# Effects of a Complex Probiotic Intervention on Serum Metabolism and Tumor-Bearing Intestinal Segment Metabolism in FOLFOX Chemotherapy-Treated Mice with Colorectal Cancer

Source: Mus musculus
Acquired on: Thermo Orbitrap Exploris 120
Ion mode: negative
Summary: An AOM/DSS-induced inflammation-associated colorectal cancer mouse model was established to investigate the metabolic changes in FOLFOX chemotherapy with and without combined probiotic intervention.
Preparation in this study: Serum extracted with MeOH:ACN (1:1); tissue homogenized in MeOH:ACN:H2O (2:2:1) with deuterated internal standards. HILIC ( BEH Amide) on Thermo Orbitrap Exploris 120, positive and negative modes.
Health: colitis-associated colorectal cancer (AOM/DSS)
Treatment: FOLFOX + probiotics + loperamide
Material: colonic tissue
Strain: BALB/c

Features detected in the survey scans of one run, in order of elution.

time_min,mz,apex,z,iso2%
0.38,1036.792,5.1e5,1,-
0.38,317.248,5.1e5,-,-
0.38,176.071,5.0e5,-,-
0.38,507.439,5.0e5,-,-
0.38,239.200,4.8e5,-,-
0.38,510.458,4.8e5,-,-
0.38,137.010,4.8e5,-,-
0.38,252.204,4.4e5,-,-
0.38,422.261,4.2e5,-,-
0.38,498.305,4.1e5,-,-
0.39,460.253,1.1e6,-,-
0.39,223.169,1.0e6,-,-
0.39,474.260,1.0e6,1,-
0.39,371.242,7.2e5,-,-
0.39,213.185,6.1e5,-,-
0.39,496.290,5.7e5,-,-
0.39,867.548,5.6e5,-,-
0.39,160.024,5.4e5,-,-
0.39,253.019,5.3e5,-,-
0.39,665.303,5.2e5,-,-
0.39,248.040,4.2e5,-,-
0.39,120.979,3.3e5,-,-
0.39,490.242,3.1e5,-,-
0.40,312.001,1.2e6,-,-
0.40,323.258,1.1e6,-,-
0.40,203.045,8.4e5,-,-
0.40,148.040,8.0e5,-,-
0.40,171.056,6.7e5,-,-
0.40,237.148,5.3e5,-,-
0.40,935.536,4.1e5,-,-
0.40,486.269,3.8e5,-,-
0.40,195.007,3.8e5,-,-
0.40,254.053,3.7e5,-,-
0.40,248.972,3.4e5,-,-
0.40,146.024,3.2e5,-,-
0.40,911.536,3.0e5,-,-
0.40,502.292,2.2e5,-,-
0.41,163.039,1.1e6,-,-
0.41,484.253,6.8e5,-,-
0.41,317.211,5.4e5,-,-
0.41,937.549,5.2e5,1,-
0.41,825.581,2.6e5,-,-
0.42,220.146,8.2e5,-,-
0.42,169.123,7.0e5,-,-
0.42,204.029,5.1e5,-,-
0.42,227.164,3.7e5,-,-
0.42,97.040,3.6e5,-,-
0.42,448.245,3.6e5,-,-
0.42,429.248,2.1e5,-,-
0.42,198.040,2.1e5,-,-
0.43,347.024,1.2e6,-,-
0.43,477.248,8.3e5,-,-
0.43,329.017,7.9e5,-,-
0.43,241.072,7.6e5,-,-
0.43,788.519,6.4e5,1,-
0.43,455.263,6.0e5,-,-
0.43,267.195,5.7e5,-,-
0.43,826.595,5.5e5,1,-
0.43,85.029,5.1e5,-,-
0.43,509.273,4.5e5,-,-
0.43,379.049,4.4e5,-,-
0.43,449.265,4.3e5,-,-
0.43,487.289,4.0e5,-,-
0.43,83.013,3.5e5,-,-
0.43,682.318,3.3e5,-,-
0.43,928.551,2.6e5,-,-
0.43,179.038,2.5e5,-,-
0.43,257.211,2.3e5,-,-
0.43,359.222,2.2e5,-,-
0.43,792.546,2.1e5,-,-
0.43,955.566,1.9e5,-,-
0.43,932.578,1.7e5,-,-
0.44,838.557,6.3e5,1,-
0.44,185.117,5.9e5,-,-
0.44,156.189,4.0e5,-,-
0.44,167.107,3.6e5,-,-
0.44,164.035,3.5e5,-,-
0.44,828.611,2.8e5,-,-
0.44,93.398,2.6e5,-,-
0.44,297.151,1.9e5,-,-
0.44,183.102,1.4e5,-,-
0.45,284.960,1.2e6,-,-
0.45,286.958,1.2e6,-,-
0.45,115.003,1.1e6,-,-
0.45,401.104,1.1e6,-,-
0.45,289.072,9.9e5,-,-
0.45,243.195,9.6e5,-,-
0.45,313.098,9.5e5,-,-
0.45,221.081,8.4e5,-,-
0.45,395.122,6.5e5,-,-
0.45,804.609,5.2e5,1,-
0.45,288.076,2.4e5,-,-
0.45,641.328,2.2e5,-,-
0.45,800.579,1.6e5,-,-
0.46,762.504,1.2e6,1,-
0.46,847.579,9.2e5,1,27
0.46,129.010,8.5e5,-,-
0.46,845.562,8.2e5,1,-
0.46,155.107,7.3e5,-,-
0.46,173.117,7.1e5,-,-
